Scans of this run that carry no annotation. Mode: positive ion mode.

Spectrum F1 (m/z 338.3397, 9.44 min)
109.0985; 0.48 | 113.1359; 1.00 | 125.0942; 0.66 | 171.1346; 0.76 | 215.1409; 0.71 | 216.1353; 0.64 | 223.2047; 0.50 | 248.2441; 0.62 | 254.2455; 0.54 | 255.1716; 0.58 | 275.2383; 0.90 | 279.2256; 0.57 | 320.2729; 0.49 | 321.2813; 0.48

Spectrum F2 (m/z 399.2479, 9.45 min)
101.0946; 0.44 | 109.0985; 0.38 | 115.0791; 0.48 | 124.9974; 0.49 | 163.1139; 0.47 | 179.1079; 0.31 | 285.2626; 0.49 | 299.1662; 0.80 | 315.1447; 0.38 | 382.4009; 0.60 | 383.4122; 0.45 | 396.4152; 0.29 | 397.2017; 0.28 | 397.4210; 1.00

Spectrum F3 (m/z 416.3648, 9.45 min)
113.0953; 0.10 | 143.1093; 0.16 | 151.0787; 0.69 | 159.1139; 0.14 | 164.0797; 0.13 | 178.0967; 0.08 | 191.1057; 0.18 | 205.1211; 0.27 | 249.1828; 0.13 | 357.2267; 0.12 | 397.3260; 0.03 | 416.3593; 1.00

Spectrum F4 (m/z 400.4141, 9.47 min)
97.0628; 0.18 | 143.0112; 0.13 | 147.1220; 0.13 | 151.0749; 0.15 | 170.1200; 0.22 | 199.0750; 0.15 | 255.1552; 0.20 | 299.1635; 1.00 | 343.0123; 0.17 | 382.4016; 0.29 | 383.4146; 0.16 | 384.4035; 0.14 | 398.4275; 0.15 | 400.4151; 0.54

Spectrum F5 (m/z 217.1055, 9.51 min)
200.1615; 0.22 | 215.1082; 0.28 | 217.1042; 1.00

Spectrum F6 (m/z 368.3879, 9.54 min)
124.0901; 0.05 | 169.0860; 0.03 | 179.1161; 0.03 | 179.1779; 0.03 | 197.1159; 0.04 | 230.1061; 0.03 | 233.1771; 0.04 | 235.1729; 0.03 | 254.1288; 0.03 | 289.1262; 0.04 | 290.2606; 0.04 | 352.3860; 0.04 | 366.1424; 0.07 | 368.3873; 1.00

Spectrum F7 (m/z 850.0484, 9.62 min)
173.1501; 0.04 | 291.2167; 0.03 | 299.9254; 0.04 | 319.9278; 0.03 | 328.9662; 0.03 | 339.9327; 0.03 | 411.9442; 0.04 | 543.9580; 0.08 | 563.9603; 0.08 | 675.9708; 0.11 | 808.0003; 1.00 | 808.9960; 0.13 | 847.6330; 0.03 | 850.0434; 0.21

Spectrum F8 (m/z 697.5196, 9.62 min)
173.1464; 0.03 | 221.1539; 0.04 | 227.2063; 0.03 | 233.1721; 0.04 | 261.2027; 0.05 | 355.1826; 0.04 | 439.2303; 0.04 | 442.3163; 0.04 | 444.3703; 0.03 | 488.3334; 0.04 | 497.3397; 0.03 | 695.5247; 0.03 | 695.5776; 0.06 | 697.5170; 1.00

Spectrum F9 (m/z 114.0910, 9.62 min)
113.0637; 0.09 | 114.0300; 0.12 | 114.0916; 1.00 | 114.3965; 0.05

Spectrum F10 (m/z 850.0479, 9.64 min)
101.0951; 0.06 | 117.0907; 0.11 | 175.1362; 0.04 | 203.1279; 0.04 | 233.1758; 0.04 | 256.9634; 0.03 | 359.9451; 0.06 | 451.9426; 0.04 | 543.9470; 0.04 | 675.9807; 0.16 | 676.9833; 0.04 | 807.9967; 1.00 | 808.9947; 0.20 | 850.0435; 0.39

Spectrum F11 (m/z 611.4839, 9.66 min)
111.1132; 0.04 | 117.0871; 0.04 | 156.1359; 0.04 | 203.0836; 0.05 | 228.1613; 0.06 | 229.1558; 0.05 | 239.0836; 0.05 | 256.2358; 0.05 | 272.2573; 0.05 | 281.2461; 0.08 | 312.3162; 0.05 | 369.3463; 0.04 | 415.2468; 0.05 | 611.4822; 1.00

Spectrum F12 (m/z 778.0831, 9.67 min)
194.1153; 0.11 | 227.1979; 0.15 | 269.2570; 0.15 | 270.2526; 0.13 | 281.2512; 0.40 | 282.2413; 0.15 | 371.2556; 0.13 | 452.9318; 0.13 | 561.9745; 0.18 | 693.9221; 0.13 | 693.9849; 1.00 | 696.0128; 0.17 | 736.0242; 0.24 | 778.0869; 0.20

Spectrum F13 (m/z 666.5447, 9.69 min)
123.0849; 0.08 | 147.1154; 0.10 | 155.1212; 0.10 | 219.1345; 0.08 | 235.1349; 0.11 | 277.1734; 0.10 | 334.2724; 0.21 | 343.2051; 0.09 | 418.3351; 0.15 | 495.2594; 0.10 | 551.3277; 0.09 | 663.5187; 0.11 | 664.5441; 0.17 | 666.5421; 1.00

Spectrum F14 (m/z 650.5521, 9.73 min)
95.0856; 0.02 | 142.0840; 0.02 | 175.1516; 0.02 | 184.1361; 0.02 | 231.2091; 0.03 | 334.2735; 0.12 | 335.2477; 0.02 | 335.2777; 0.06 | 402.2992; 0.03 | 402.3328; 0.13 | 403.3369; 0.04 | 433.3454; 0.02 | 647.4316; 0.02 | 650.5476; 1.00

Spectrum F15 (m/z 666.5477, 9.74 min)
153.1261; 0.08 | 203.1756; 0.04 | 256.2299; 0.07 | 291.2335; 0.04 | 334.2697; 0.15 | 335.2713; 0.04 | 350.2739; 0.04 | 400.3143; 0.05 | 402.3288; 0.07 | 418.3232; 0.06 | 432.3378; 0.06 | 664.4505; 0.05 | 664.6156; 0.05 | 666.5417; 1.00

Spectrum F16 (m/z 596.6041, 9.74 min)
284.2966; 0.15 | 294.3085; 0.08 | 310.3012; 0.09 | 312.3236; 0.29 | 327.3315; 0.10 | 340.2924; 0.07 | 340.3592; 0.09 | 578.5840; 0.22 | 579.5810; 0.12 | 593.5067; 0.12 | 593.5924; 0.09 | 594.5182; 0.10 | 594.6041; 0.16 | 596.5977; 1.00

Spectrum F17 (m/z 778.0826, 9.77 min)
84.0208; 0.15 | 117.0880; 0.14 | 123.0805; 0.13 | 177.1379; 0.16 | 227.1968; 0.38 | 235.9771; 0.15 | 269.2432; 0.45 | 338.9370; 0.13 | 449.9555; 0.18 | 521.9656; 0.13 | 693.9866; 1.00 | 695.0268; 0.17 | 736.0425; 0.27 | 778.0938; 0.35

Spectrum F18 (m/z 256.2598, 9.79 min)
109.0581; 0.24 | 135.1070; 0.75 | 157.1198; 0.54 | 161.1326; 1.00 | 169.1118; 0.74 | 193.1171; 0.65 | 227.0437; 0.27 | 227.1960; 0.21 | 237.1429; 0.89 | 237.2001; 0.19 | 240.2755; 0.73

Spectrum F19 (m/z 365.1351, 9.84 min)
87.0408; 0.52 | 135.1218; 0.49 | 151.0736; 0.35 | 183.0994; 0.29 | 195.1059; 0.43 | 195.1276; 0.41 | 227.0907; 0.29 | 247.0916; 0.41 | 283.0601; 0.22 | 319.1443; 0.28 | 327.3028; 0.17 | 347.2862; 0.23 | 363.1698; 0.25 | 363.2156; 1.00

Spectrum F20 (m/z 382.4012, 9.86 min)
80.0467; 0.08 | 113.0583; 0.08 | 124.0879; 0.07 | 149.1313; 0.07 | 169.0427; 0.08 | 181.0842; 0.12 | 203.1210; 0.06 | 263.1549; 0.04 | 321.2046; 0.09 | 321.3060; 0.05 | 324.1451; 0.04 | 338.0488; 0.04 | 338.3371; 0.15 | 382.4034; 1.00

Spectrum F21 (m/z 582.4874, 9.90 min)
95.0837; 0.03 | 105.0823; 0.02 | 107.0842; 0.03 | 175.1452; 0.04 | 190.0579; 0.02 | 210.1485; 0.03 | 310.3123; 0.04 | 327.2890; 0.02 | 334.2719; 0.33 | 335.2834; 0.04 | 364.2837; 0.09 | 562.5485; 0.02 | 563.5640; 0.02 | 582.4882; 1.00

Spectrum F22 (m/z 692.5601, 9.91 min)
95.0801; 0.06 | 137.1269; 0.06 | 161.1342; 0.07 | 179.0639; 0.07 | 260.2341; 0.07 | 315.1656; 0.07 | 334.2764; 0.21 | 336.2113; 0.07 | 376.2816; 0.15 | 377.2801; 0.10 | 402.3398; 0.14 | 403.3462; 0.16 | 470.3880; 0.08 | 692.5670; 1.00

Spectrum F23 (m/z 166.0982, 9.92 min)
124.0937; 0.76 | 125.0886; 1.00 | 147.1274; 0.27

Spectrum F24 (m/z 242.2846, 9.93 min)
90.9758; 0.83 | 148.9758; 1.00

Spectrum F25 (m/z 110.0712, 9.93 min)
100.9467; 0.05 | 110.0701; 1.00

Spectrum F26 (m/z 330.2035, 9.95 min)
156.8636; 0.18 | 166.0942; 0.22 | 185.0804; 0.19 | 190.1051; 0.20 | 207.1245; 0.79 | 213.1037; 0.15 | 240.8915; 0.16 | 243.0111; 0.20 | 246.8737; 0.18 | 248.8746; 0.20 | 272.1542; 0.19 | 282.8804; 1.00 | 284.8775; 0.97 | 326.8964; 0.16

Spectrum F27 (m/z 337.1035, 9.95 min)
172.0271; 0.05 | 196.8440; 0.06 | 221.1551; 0.05 | 273.8593; 0.05 | 286.8680; 0.05 | 288.8843; 0.09 | 289.8761; 0.05 | 290.8689; 0.05 | 295.8810; 0.05 | 299.1310; 0.08 | 311.9070; 0.06 | 320.1841; 0.04 | 330.8642; 0.05 | 337.1062; 1.00

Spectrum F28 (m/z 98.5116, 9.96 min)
85.9584; 0.05 | 87.0038; 1.00 | 90.0083; 0.20 | 90.9464; 0.21 | 91.8761; 0.06 | 96.0086; 0.49 | 97.0091; 0.97

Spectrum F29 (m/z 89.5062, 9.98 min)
77.9993; 0.04 | 82.9926; 0.05 | 87.0039; 1.00 | 88.0059; 0.05

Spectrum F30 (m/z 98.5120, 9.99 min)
77.9974; 0.42 | 87.0035; 1.00 | 88.0016; 0.11 | 90.9446; 0.08 | 96.0055; 0.09

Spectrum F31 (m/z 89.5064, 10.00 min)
76.9999; 0.03 | 77.9974; 0.15 | 81.9392; 0.02 | 86.0033; 0.02 | 87.0045; 1.00

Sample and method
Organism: Homo sapiens
Mass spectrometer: maXis
Preparation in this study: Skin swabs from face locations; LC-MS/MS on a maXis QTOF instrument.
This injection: material: facial skin swab; time: day 1, 8 hours after first use; treatment: Colgate facial cleanser
Dataset: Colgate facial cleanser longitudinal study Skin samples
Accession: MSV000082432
